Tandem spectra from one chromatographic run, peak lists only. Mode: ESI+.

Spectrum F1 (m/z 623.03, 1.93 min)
  289.93 | 40
  331.94 | 83
  351.95 | 50
  353.94 | 37
  393.96 | 124
  413.97 | 107
  415.96 | 95
  455.98 | 138
  457.98 | 44
  475.99 | 140
  477.98 | 268
  540.00 | 829
  541.00 | 100
  558.02 | 284
  559.02 | 38
  623.03 | 999

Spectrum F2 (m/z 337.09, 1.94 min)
  98.93 | 236
  101.91 | 337
  110.03 | 74
  116.94 | 64
  119.92 | 163
  120.04 | 109
  129.06 | 100
  134.96 | 85
  137.93 | 212
  155.95 | 199
  179.93 | 486
  196.97 | 104
  197.95 | 999
  198.95 | 72
  200.94 | 80
  214.10 | 66
  215.96 | 900
  235.07 | 71
  256.94 | 83
  274.96 | 217
  292.97 | 315
  337.10 | 75

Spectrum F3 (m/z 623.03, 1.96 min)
  289.92 | 46
  291.92 | 41
  331.94 | 86
  351.95 | 65
  393.96 | 152
  413.97 | 89
  415.96 | 95
  455.98 | 145
  457.98 | 50
  475.99 | 160
  477.98 | 283
  540.00 | 814
  541.01 | 86
  558.02 | 270
  623.03 | 999

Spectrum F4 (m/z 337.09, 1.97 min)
  98.93 | 201
  101.90 | 660
  110.03 | 72
  116.94 | 165
  119.92 | 175
  120.04 | 86
  137.93 | 245
  143.04 | 92
  155.95 | 81
  159.04 | 96
  179.93 | 397
  197.95 | 999
  198.95 | 109
  199.95 | 92
  212.99 | 88
  215.96 | 995
  216.96 | 76
  217.96 | 112
  256.94 | 91
  274.96 | 229
  292.97 | 358
  337.09 | 257

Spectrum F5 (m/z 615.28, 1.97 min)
  70.01 | 110
  129.06 | 160
  150.02 | 67
  181.07 | 81
  195.08 | 32
  209.06 | 114
  222.10 | 52
  240.11 | 135
  247.09 | 999
  248.09 | 187
  249.09 | 105
  286.12 | 73
  337.09 | 44
  351.15 | 119
  352.15 | 30
  369.17 | 199
  376.14 | 49
  466.23 | 34
  597.28 | 31
  615.28 | 239

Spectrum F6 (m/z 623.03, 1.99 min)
  269.92 | 38
  289.93 | 49
  291.92 | 43
  331.94 | 90
  333.93 | 38
  351.95 | 63
  353.94 | 37
  393.96 | 151
  413.97 | 131
  415.96 | 106
  455.98 | 183
  457.98 | 50
  475.99 | 166
  477.98 | 320
  540.00 | 829
  541.00 | 81
  558.01 | 288
  623.03 | 999

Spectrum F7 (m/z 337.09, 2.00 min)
  98.93 | 222
  101.91 | 395
  116.94 | 133
  119.92 | 340
  120.04 | 152
  134.96 | 95
  137.93 | 143
  175.09 | 60
  176.98 | 91
  179.93 | 393
  182.92 | 76
  194.97 | 76
  196.97 | 105
  197.95 | 999
  200.94 | 63
  215.96 | 854
  217.96 | 94
  235.06 | 68
  257.96 | 70
  274.96 | 124
  292.97 | 360
  337.09 | 377

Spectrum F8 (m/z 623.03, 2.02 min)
  289.93 | 49
  291.92 | 44
  331.94 | 92
  351.95 | 75
  353.94 | 50
  393.96 | 182
  413.97 | 134
  415.96 | 131
  455.98 | 175
  457.98 | 61
  475.99 | 228
  477.98 | 347
  478.98 | 43
  540.00 | 928
  541.01 | 97
  558.02 | 300
  623.03 | 999

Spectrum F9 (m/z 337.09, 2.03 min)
  98.93 | 173
  101.91 | 540
  116.94 | 143
  119.92 | 247
  120.04 | 105
  137.93 | 171
  155.95 | 151
  179.93 | 528
  182.92 | 76
  197.95 | 999
  198.95 | 154
  199.94 | 139
  215.96 | 908
  216.96 | 109
  217.96 | 134
  235.06 | 123
  252.95 | 88
  256.94 | 114
  257.95 | 126
  274.96 | 247
  292.97 | 428
  337.09 | 241

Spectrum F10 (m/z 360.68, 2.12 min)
  70.01 | 105
  83.99 | 90
  84.03 | 124
  86.05 | 122
  104.99 | 67
  110.03 | 999
  116.03 | 660
  129.06 | 915
  163.04 | 155
  166.03 | 77
  167.09 | 67
  176.09 | 158
  223.13 | 91
  224.15 | 78
  226.09 | 99
  235.09 | 102
  251.13 | 133
  253.11 | 121
  274.95 | 99
  289.14 | 226
  292.98 | 92
  355.15 | 90

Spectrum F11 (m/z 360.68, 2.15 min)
  70.01 | 157
  84.03 | 131
  86.05 | 174
  104.99 | 147
  110.03 | 999
  111.03 | 81
  116.03 | 665
  129.06 | 868
  130.07 | 101
  156.04 | 139
  166.03 | 123
  176.09 | 310
  181.03 | 127
  209.07 | 86
  221.11 | 95
  226.09 | 198
  235.09 | 188
  244.11 | 97
  251.13 | 110
  274.96 | 97
  289.14 | 127
  355.15 | 98

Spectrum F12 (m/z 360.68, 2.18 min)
  70.01 | 113
  84.00 | 119
  84.03 | 201
  86.05 | 113
  110.03 | 999
  111.03 | 73
  116.03 | 506
  129.06 | 668
  130.07 | 62
  156.04 | 84
  166.03 | 81
  176.09 | 172
  181.03 | 81
  207.12 | 81
  223.13 | 61
  226.09 | 111
  235.10 | 94
  251.13 | 105
  289.14 | 74
  337.14 | 108
  355.15 | 67
  360.68 | 56

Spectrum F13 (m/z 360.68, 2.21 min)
  70.01 | 167
  83.99 | 141
  84.03 | 137
  86.05 | 130
  110.03 | 999
  116.03 | 730
  129.06 | 882
  156.04 | 132
  163.04 | 142
  166.03 | 112
  176.09 | 163
  181.03 | 178
  215.12 | 101
  221.12 | 97
  223.13 | 101
  226.10 | 222
  235.10 | 119
  253.11 | 108
  289.14 | 140
  337.14 | 113
  355.15 | 101
  360.68 | 143

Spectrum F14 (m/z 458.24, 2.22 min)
  70.01 | 168
  84.03 | 116
  86.05 | 280
  129.06 | 250
  131.08 | 221
  132.09 | 64
  203.08 | 999
  204.08 | 88
  209.07 | 60
  215.11 | 121
  239.13 | 94
  240.11 | 185
  242.13 | 135
  245.06 | 119
  257.14 | 56
  307.64 | 63
  351.16 | 55
  369.16 | 74
  373.16 | 157
  440.24 | 62
  444.24 | 120
  455.21 | 67

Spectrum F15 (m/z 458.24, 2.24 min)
  70.01 | 363
  72.03 | 99
  86.05 | 314
  127.05 | 126
  129.06 | 258
  155.05 | 103
  156.05 | 132
  170.93 | 85
  171.05 | 115
  173.06 | 82
  185.06 | 104
  203.08 | 686
  204.08 | 83
  213.06 | 117
  215.11 | 999
  216.12 | 184
  239.13 | 88
  240.11 | 116
  242.13 | 97
  316.95 | 92
  328.15 | 88
  373.16 | 183

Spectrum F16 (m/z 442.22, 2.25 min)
  70.01 | 150
  86.01 | 310
  110.03 | 210
  116.03 | 217
  127.05 | 846
  143.05 | 324
  155.05 | 999
  156.05 | 137
  158.06 | 153
  159.04 | 133
  171.04 | 290
  175.09 | 207
  183.12 | 145
  244.11 | 159
  250.13 | 161
  255.12 | 157
  299.64 | 135
  399.19 | 142
  416.22 | 816
  417.22 | 189
  425.21 | 227
  442.24 | 252

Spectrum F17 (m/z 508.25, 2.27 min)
  86.05 | 103
  110.03 | 999
  111.03 | 74
  156.04 | 67
  166.03 | 45
  209.08 | 100
  223.13 | 37
  227.09 | 639
  228.09 | 84
  254.13 | 33
  373.19 | 40
  391.20 | 255
  392.21 | 63
  419.20 | 123
  437.20 | 36
  490.24 | 40
  508.25 | 423

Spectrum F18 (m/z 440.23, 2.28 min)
  70.01 | 94
  86.01 | 112
  86.05 | 119
  110.03 | 107
  116.03 | 104
  127.05 | 759
  128.05 | 90
  129.06 | 118
  143.05 | 135
  155.05 | 999
  156.05 | 113
  171.04 | 183
  183.12 | 127
  212.08 | 89
  240.15 | 108
  250.13 | 131
  255.12 | 154
  312.15 | 89
  325.18 | 114
  399.18 | 101
  416.22 | 164
  425.20 | 181

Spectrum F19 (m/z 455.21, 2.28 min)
  70.01 | 134
  84.00 | 115
  86.01 | 39
  86.05 | 31
  102.01 | 33
  127.05 | 61
  129.06 | 51
  143.08 | 41
  155.05 | 56
  156.04 | 31
  167.05 | 111
  169.10 | 116
  171.05 | 54
  175.09 | 31
  181.07 | 35
  195.05 | 85
  203.08 | 38
  213.06 | 72
  215.11 | 999
  216.12 | 169
  241.06 | 40

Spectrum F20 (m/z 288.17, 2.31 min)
  70.01 | 32
  72.03 | 80
  86.05 | 999
  87.05 | 64
  110.03 | 71
  118.04 | 419
  129.06 | 396
  136.04 | 36
  143.08 | 61
  150.93 | 45
  155.05 | 51
  157.06 | 58
  166.03 | 31
  170.92 | 42
  171.08 | 96
  175.08 | 219
  175.99 | 33
  211.12 | 39
  269.02 | 32

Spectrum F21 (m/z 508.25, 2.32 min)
  86.05 | 158
  110.03 | 999
  120.04 | 109
  127.04 | 99
  129.06 | 89
  138.03 | 85
  155.04 | 104
  156.04 | 116
  157.07 | 100
  195.05 | 89
  209.08 | 109
  227.09 | 459
  228.09 | 100
  234.11 | 100
  299.16 | 119
  352.08 | 124
  391.20 | 284
  392.20 | 124
  419.20 | 169
  437.21 | 177
  481.24 | 113
  508.25 | 739

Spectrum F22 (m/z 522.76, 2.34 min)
  70.01 | 145
  84.03 | 101
  86.05 | 418
  129.06 | 185
  131.08 | 190
  148.02 | 297
  157.06 | 199
  185.06 | 227
  203.08 | 104
  225.10 | 112
  235.07 | 367
  239.13 | 103
  240.11 | 247
  242.13 | 210
  245.06 | 98
  314.12 | 111
  332.13 | 999
  333.13 | 117
  373.16 | 191
  444.24 | 139
  472.23 | 174
  484.20 | 123

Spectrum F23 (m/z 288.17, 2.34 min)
  69.02 | 31
  72.03 | 109
  83.99 | 71
  86.05 | 999
  110.03 | 175
  112.04 | 39
  118.04 | 121
  129.06 | 355
  130.08 | 32
  143.08 | 74
  152.91 | 44
  170.92 | 77
  175.08 | 65

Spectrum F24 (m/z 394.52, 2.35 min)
  70.01 | 316
  84.00 | 281
  84.03 | 371
  86.05 | 231
  102.01 | 424
  110.03 | 999
  129.06 | 399
  130.01 | 460
  148.03 | 443
  149.03 | 170
  178.10 | 162
  187.08 | 136
  199.08 | 143
  217.09 | 165
  223.13 | 979
  224.13 | 134
  227.04 | 157
  240.11 | 156
  251.13 | 360
  361.19 | 291
  376.18 | 273
  379.20 | 185

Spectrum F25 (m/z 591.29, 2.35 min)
  70.01 | 120
  110.03 | 236
  157.06 | 128
  185.06 | 224
  217.09 | 79
  223.13 | 436
  235.07 | 282
  251.13 | 280
  332.13 | 999
  333.14 | 158
  361.19 | 136
  376.18 | 109
  379.20 | 96
  411.72 | 107
  412.22 | 75
  424.71 | 210
  425.21 | 93
  425.71 | 84
  460.25 | 95
  501.23 | 101
  518.26 | 80
  591.29 | 456

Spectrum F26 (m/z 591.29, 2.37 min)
  70.01 | 114
  110.03 | 348
  116.03 | 74
  157.06 | 132
  185.06 | 188
  223.13 | 652
  235.07 | 287
  240.11 | 135
  251.13 | 343
  314.12 | 109
  332.13 | 999
  333.14 | 110
  361.19 | 125
  376.18 | 110
  376.69 | 100
  411.72 | 127
  424.71 | 359
  425.21 | 177
  460.25 | 78
  474.25 | 90
  517.76 | 76
  591.29 | 580

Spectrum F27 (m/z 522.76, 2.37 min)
  70.01 | 269
  86.05 | 472
  129.06 | 205
  148.02 | 294
  171.05 | 250
  185.06 | 313
  187.08 | 512
  203.07 | 215
  217.05 | 191
  235.07 | 318
  240.11 | 165
  242.13 | 246
  244.11 | 202
  260.11 | 161
  332.13 | 999
  333.14 | 226
  356.18 | 126
  357.16 | 444
  444.24 | 138
  472.24 | 312
  473.24 | 173
  484.19 | 139

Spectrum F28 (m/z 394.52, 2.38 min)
  70.01 | 305
  83.99 | 264
  84.03 | 207
  86.05 | 223
  102.01 | 263
  110.03 | 999
  129.06 | 248
  130.01 | 357
  148.03 | 432
  149.03 | 267
  178.10 | 245
  187.08 | 143
  223.13 | 890
  224.13 | 135
  235.07 | 143
  240.11 | 227
  244.14 | 111
  251.13 | 329
  274.96 | 117
  292.97 | 171
  361.19 | 430
  376.18 | 194

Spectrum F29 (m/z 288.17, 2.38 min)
  70.01 | 188
  72.03 | 376
  84.03 | 122
  86.05 | 767
  110.03 | 110
  112.04 | 87
  118.04 | 104
  120.04 | 72
  124.05 | 47
  129.06 | 999
  130.07 | 131
  143.08 | 43
  152.91 | 131
  155.05 | 73
  157.07 | 54
  167.05 | 61
  170.92 | 86
  171.10 | 45
  175.08 | 53
  185.06 | 50
  195.09 | 45
  211.12 | 105

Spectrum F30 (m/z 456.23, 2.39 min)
  70.01 | 108
  86.01 | 137
  120.04 | 86
  127.05 | 999
  129.06 | 100
  143.04 | 105
  155.05 | 597
  169.10 | 83
  171.05 | 215
  175.09 | 74
  195.05 | 74
  213.06 | 128
  215.11 | 879
  216.11 | 85
  245.09 | 97
  268.11 | 98
  286.13 | 77
  302.15 | 313
  303.15 | 74
  371.17 | 85
  399.22 | 163
  456.24 | 224

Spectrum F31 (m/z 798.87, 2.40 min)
  127.00 | 159
  143.08 | 476
  145.01 | 143
  171.04 | 148
  171.08 | 115
  272.11 | 678
  414.23 | 116
  442.22 | 155
  443.23 | 119
  542.75 | 242
  551.75 | 999
  552.26 | 504
  552.76 | 118
  632.78 | 404
  633.29 | 261
  633.78 | 154
  636.81 | 121
  713.81 | 282
  714.31 | 175
  718.33 | 113
  796.40 | 173
  798.87 | 157

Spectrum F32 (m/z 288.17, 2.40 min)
  70.01 | 48
  72.03 | 310
  84.03 | 191
  86.05 | 999
  87.05 | 69
  110.03 | 200
  112.04 | 72
  116.95 | 50
  118.04 | 122
  129.06 | 604
  132.06 | 74
  134.94 | 62
  139.03 | 51
  143.08 | 86
  151.05 | 45
  170.93 | 72
  171.08 | 68
  175.07 | 60
  185.08 | 50
  186.90 | 71
  220.98 | 55

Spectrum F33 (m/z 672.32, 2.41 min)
  70.01 | 127
  143.05 | 93
  185.06 | 162
  203.07 | 98
  235.07 | 205
  260.10 | 402
  293.14 | 112
  332.13 | 999
  333.13 | 149
  379.20 | 91
  397.19 | 95
  424.71 | 105
  445.72 | 133
  591.80 | 140
  612.30 | 546
  612.79 | 460
  613.30 | 160
  654.31 | 191
  654.80 | 173
  655.32 | 92
  663.34 | 109
  672.32 | 264

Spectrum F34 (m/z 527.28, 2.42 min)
  84.03 | 52
  86.01 | 112
  86.05 | 105
  120.04 | 61
  127.05 | 161
  129.06 | 99
  143.05 | 153
  143.08 | 126
  155.05 | 215
  156.05 | 70
  169.10 | 72
  171.04 | 203
  187.08 | 999
  188.08 | 86
  203.08 | 124
  215.11 | 65
  216.12 | 64
  226.10 | 52
  244.11 | 186
  337.09 | 68
  357.16 | 376
  358.17 | 81

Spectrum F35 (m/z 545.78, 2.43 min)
  70.01 | 194
  127.05 | 297
  128.05 | 67
  155.05 | 461
  171.04 | 77
  185.06 | 65
  197.10 | 84
  203.08 | 999
  204.08 | 70
  216.10 | 82
  233.11 | 79
  242.09 | 85
  260.10 | 541
  261.11 | 74
  311.16 | 65
  337.09 | 62
  366.68 | 107
  367.19 | 85
  444.73 | 67
  463.25 | 136
  511.28 | 171
  545.78 | 110

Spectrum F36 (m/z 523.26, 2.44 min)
  70.01 | 106
  127.05 | 231
  129.06 | 140
  132.04 | 70
  143.04 | 73
  155.05 | 300
  171.04 | 93
  187.08 | 187
  215.11 | 115
  217.09 | 999
  218.10 | 124
  243.09 | 109
  244.11 | 128
  252.12 | 65
  260.11 | 78
  309.14 | 66
  337.10 | 90
  357.16 | 143
  358.12 | 84
  369.21 | 122
  466.26 | 106
  523.28 | 210

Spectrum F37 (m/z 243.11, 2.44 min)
  84.00 | 128
  84.03 | 116
  86.05 | 96
  98.93 | 999
  110.03 | 92
  116.94 | 571
  130.02 | 289
  134.96 | 322
  144.05 | 147
  152.97 | 202
  156.99 | 154
  157.05 | 299
  167.04 | 218
  167.95 | 173
  168.05 | 314
  170.06 | 186
  171.07 | 283
  172.08 | 650
  182.07 | 592
  182.98 | 162
  185.96 | 245
  200.99 | 404

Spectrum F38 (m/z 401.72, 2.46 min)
  70.01 | 434
  84.03 | 282
  129.06 | 381
  130.01 | 398
  136.04 | 514
  147.04 | 764
  155.08 | 114
  181.10 | 342
  183.08 | 77
  183.12 | 155
  200.11 | 101
  227.08 | 302
  233.10 | 306
  244.11 | 999
  245.11 | 130
  261.10 | 145
  271.19 | 122
  281.18 | 257
  299.19 | 531
  300.20 | 103
  368.26 | 103
  396.25 | 167

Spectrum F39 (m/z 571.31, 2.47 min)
  70.01 | 60
  127.05 | 55
  129.06 | 52
  133.02 | 63
  155.05 | 33
  171.04 | 57
  197.10 | 39
  213.06 | 120
  215.11 | 317
  216.12 | 48
  217.11 | 37
  230.09 | 999
  231.09 | 75
  243.11 | 265
  244.11 | 52
  245.11 | 35
  329.17 | 48
  330.17 | 32
  331.15 | 70
  428.20 | 66

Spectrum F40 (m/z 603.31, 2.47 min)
  70.01 | 45
  136.04 | 72
  147.04 | 113
  169.10 | 171
  171.04 | 37
  197.10 | 156
  227.08 | 38
  233.10 | 51
  244.11 | 999
  245.11 | 82
  261.10 | 55
  342.17 | 32
  360.18 | 53
  407.18 | 120
  504.24 | 60
  603.31 | 273

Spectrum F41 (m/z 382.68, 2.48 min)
  70.01 | 141
  83.99 | 110
  102.01 | 194
  115.00 | 115
  129.06 | 160
  130.05 | 171
  147.08 | 302
  167.05 | 495
  168.05 | 93
  178.02 | 145
  185.06 | 126
  195.05 | 319
  196.03 | 352
  213.06 | 143
  216.10 | 102
  217.11 | 310
  226.13 | 100
  244.14 | 999
  245.11 | 95
  245.15 | 213
  259.05 | 116
  264.11 | 108

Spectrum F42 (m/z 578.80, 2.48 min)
  70.01 | 196
  86.05 | 218
  120.04 | 94
  129.06 | 258
  147.04 | 73
  169.10 | 114
  171.04 | 72
  212.08 | 73
  217.09 | 999
  226.14 | 80
  229.13 | 140
  245.10 | 77
  260.11 | 245
  331.15 | 158
  354.17 | 74
  428.21 | 176
  429.21 | 96
  456.74 | 104
  466.26 | 106
  576.29 | 113
  577.25 | 92
  578.80 | 132

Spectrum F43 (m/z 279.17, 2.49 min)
  70.01 | 146
  84.00 | 60
  84.03 | 307
  86.05 | 153
  98.93 | 371
  116.03 | 419
  116.94 | 247
  117.03 | 81
  129.06 | 999
  130.07 | 87
  134.96 | 116
  176.96 | 151
  183.12 | 75
  185.13 | 55
  194.97 | 109
  195.09 | 54
  197.14 | 51
  210.13 | 69
  212.11 | 130
  230.13 | 266
  256.15 | 156
  270.16 | 50

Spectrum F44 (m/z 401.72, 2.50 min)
  70.01 | 325
  84.03 | 280
  86.05 | 176
  110.03 | 160
  120.04 | 204
  129.06 | 648
  130.01 | 260
  136.04 | 636
  147.04 | 625
  171.05 | 137
  173.06 | 116
  181.10 | 310
  183.12 | 117
  226.09 | 125
  227.08 | 302
  233.11 | 195
  244.11 | 999
  261.10 | 188
  281.18 | 214
  299.19 | 522
  300.19 | 133
  396.25 | 183

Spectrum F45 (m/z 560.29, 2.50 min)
  70.01 | 101
  86.05 | 96
  127.05 | 132
  129.06 | 192
  155.05 | 104
  157.10 | 57
  171.05 | 58
  203.08 | 452
  217.09 | 999
  218.10 | 109
  230.13 | 171
  231.07 | 533
  232.08 | 72
  244.11 | 49
  256.14 | 114
  311.19 | 63
  329.20 | 205
  330.21 | 60
  344.17 | 75
  369.24 | 57
  442.30 | 129
  443.30 | 53

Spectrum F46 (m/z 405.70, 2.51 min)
  84.03 | 79
  86.05 | 135
  110.03 | 82
  119.01 | 100
  120.04 | 96
  129.06 | 366
  130.01 | 123
  136.04 | 999
  137.04 | 88
  143.08 | 163
  147.01 | 196
  147.04 | 101
  171.05 | 88
  181.07 | 167
  187.08 | 100
  227.08 | 94
  239.13 | 85
  240.11 | 95
  244.11 | 540
  245.11 | 109
  369.18 | 76
  391.19 | 79

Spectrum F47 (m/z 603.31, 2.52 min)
  70.01 | 133
  86.05 | 103
  102.01 | 63
  127.05 | 114
  129.06 | 124
  130.01 | 143
  136.04 | 174
  147.04 | 175
  155.05 | 114
  169.10 | 95
  171.04 | 152
  197.10 | 113
  217.09 | 300
  227.08 | 112
  244.11 | 999
  245.11 | 125
  260.11 | 85
  337.09 | 68
  360.18 | 106
  407.18 | 91
  601.32 | 64
  603.31 | 271

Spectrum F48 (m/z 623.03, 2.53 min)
  247.09 | 38
  289.93 | 55
  291.92 | 56
  331.94 | 96
  351.95 | 60
  373.95 | 36
  393.96 | 135
  395.95 | 36
  413.97 | 93
  415.96 | 124
  455.98 | 167
  457.98 | 44
  475.99 | 184
  477.98 | 306
  478.98 | 37
  540.00 | 791
  541.01 | 88
  558.01 | 271
  559.02 | 38
  623.03 | 999

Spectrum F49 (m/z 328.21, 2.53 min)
  70.01 | 298
  72.03 | 60
  84.03 | 46
  86.05 | 66
  129.06 | 38
  149.02 | 33
  169.10 | 53
  183.12 | 48
  192.94 | 38
  197.10 | 40
  210.94 | 98
  229.13 | 999
  230.13 | 106
  231.14 | 41
  251.95 | 37

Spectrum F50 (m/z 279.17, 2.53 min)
  70.01 | 164
  84.03 | 130
  86.05 | 95
  98.93 | 711
  116.03 | 544
  116.94 | 535
  129.06 | 999
  134.96 | 223
  136.04 | 81
  157.98 | 78
  158.96 | 91
  170.03 | 67
  176.96 | 210
  176.97 | 192
  194.97 | 409
  195.01 | 73
  203.08 | 63
  210.13 | 75
  212.11 | 67
  212.99 | 269
  230.13 | 276
  256.14 | 169

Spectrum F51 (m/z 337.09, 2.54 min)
  70.01 | 204
  84.03 | 176
  91.00 | 83
  101.91 | 276
  110.03 | 169
  116.94 | 84
  119.92 | 260
  120.04 | 235
  129.06 | 172
  136.04 | 206
  137.93 | 97
  143.08 | 97
  179.93 | 519
  197.95 | 948
  215.96 | 999
  217.96 | 85
  233.10 | 111
  244.11 | 128
  274.96 | 154
  275.97 | 103
  292.97 | 162
  337.09 | 176

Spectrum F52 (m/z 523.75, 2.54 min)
  70.01 | 145
  72.03 | 61
  86.05 | 74
  102.01 | 61
  110.03 | 130
  120.04 | 58
  129.06 | 276
  136.04 | 64
  147.04 | 130
  155.05 | 74
  171.04 | 68
  201.10 | 98
  217.09 | 247
  226.09 | 75
  227.09 | 146
  229.10 | 161
  231.07 | 53
  244.11 | 999
  245.09 | 252
  314.15 | 76
  358.15 | 48
  443.21 | 86

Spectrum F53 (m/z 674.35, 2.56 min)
  147.04 | 82
  233.10 | 122
  244.11 | 999
  245.11 | 107
  261.10 | 84
  268.15 | 52
  407.18 | 48
  504.24 | 183
  505.24 | 51

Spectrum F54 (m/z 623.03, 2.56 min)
  289.92 | 55
  331.94 | 68
  351.95 | 69
  353.94 | 41
  393.96 | 152
  413.97 | 114
  415.96 | 107
  455.98 | 146
  457.98 | 41
  475.99 | 188
  477.98 | 268
  540.00 | 808
  541.00 | 86
  558.01 | 280
  559.02 | 39
  623.03 | 999

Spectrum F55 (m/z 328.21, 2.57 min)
  70.01 | 496
  72.03 | 96
  86.05 | 54
  102.01 | 32
  110.03 | 78
  129.06 | 80
  132.06 | 31
  136.04 | 84
  149.02 | 69
  158.06 | 32
  169.10 | 190
  170.11 | 38
  183.12 | 38
  192.93 | 61
  197.10 | 37
  210.95 | 129
  215.12 | 144
  216.12 | 30
  229.13 | 999
  230.13 | 102
  251.95 | 33

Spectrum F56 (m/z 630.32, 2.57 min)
  129.06 | 57
  130.01 | 30
  147.04 | 127
  227.08 | 61
  240.11 | 79
  244.11 | 999
  245.11 | 147
  369.18 | 67
  387.19 | 68
  391.19 | 97
  392.19 | 30
  484.25 | 38
  630.33 | 263

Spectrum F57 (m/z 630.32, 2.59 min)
  120.04 | 38
  129.06 | 57
  147.04 | 176
  227.08 | 64
  240.11 | 84
  244.11 | 999
  245.11 | 151
  337.17 | 39
  369.18 | 85
  387.19 | 73
  391.19 | 97
  484.25 | 39
  630.33 | 253

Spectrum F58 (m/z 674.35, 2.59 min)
  147.04 | 85
  171.08 | 40
  227.08 | 33
  233.10 | 133
  234.11 | 30
  244.11 | 999
  245.11 | 130
  261.10 | 79
  268.15 | 64
  407.18 | 57
  504.24 | 199
  505.24 | 66

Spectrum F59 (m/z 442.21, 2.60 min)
  74.01 | 337
  83.99 | 410
  86.05 | 492
  101.03 | 294
  102.01 | 598
  110.03 | 985
  116.03 | 567
  129.06 | 518
  140.03 | 376
  156.04 | 337
  181.03 | 365
  199.04 | 274
  203.08 | 999
  213.06 | 288
  217.06 | 846
  231.08 | 384
  235.10 | 471
  244.11 | 284
  245.06 | 955
  251.13 | 292
  253.11 | 751
  346.11 | 309

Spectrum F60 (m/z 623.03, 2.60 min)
  289.92 | 55
  291.92 | 42
  331.94 | 72
  351.95 | 66
  353.94 | 43
  393.96 | 170
  395.96 | 47
  413.97 | 104
  415.96 | 119
  455.98 | 156
  457.98 | 42
  475.99 | 188
  477.98 | 306
  540.00 | 837
  541.01 | 89
  558.01 | 309
  559.02 | 42
  623.03 | 999

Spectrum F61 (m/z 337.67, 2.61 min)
  70.01 | 259
  72.03 | 109
  86.05 | 112
  98.93 | 123
  101.91 | 117
  119.92 | 140
  120.04 | 204
  129.06 | 390
  130.01 | 136
  136.04 | 532
  143.08 | 533
  147.04 | 502
  171.08 | 137
  179.93 | 440
  197.95 | 762
  198.96 | 127
  215.96 | 999
  227.08 | 126
  233.10 | 444
  244.11 | 893
  261.10 | 234
  292.97 | 160

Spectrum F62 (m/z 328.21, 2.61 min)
  70.01 | 414
  72.03 | 133
  84.03 | 125
  86.05 | 244
  104.99 | 144
  110.03 | 168
  116.03 | 73
  120.04 | 99
  129.06 | 184
  149.02 | 227
  150.94 | 74
  169.10 | 204
  183.12 | 120
  188.89 | 117
  191.94 | 69
  192.93 | 252
  207.02 | 71
  210.95 | 298
  215.11 | 200
  229.13 | 999
  230.14 | 165
  251.95 | 81

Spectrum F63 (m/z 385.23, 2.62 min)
  70.01 | 245
  86.05 | 122
  110.03 | 52
  127.05 | 437
  143.08 | 43
  155.05 | 431
  169.10 | 82
  171.08 | 32
  215.11 | 999
  216.12 | 96
  226.13 | 34
  255.11 | 40
  272.14 | 235
  273.14 | 35

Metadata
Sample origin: Akkermansia muciniphila
Instrument: impact HD
Treatment: chemical mixture
Extract: 50% methanol-water
Medium: diluted BHI
Strain: ATCC BAA-835
Setting: anaerobic
Time: 48 h
Study: Human Gut Bacteria Pilot Biotransformation
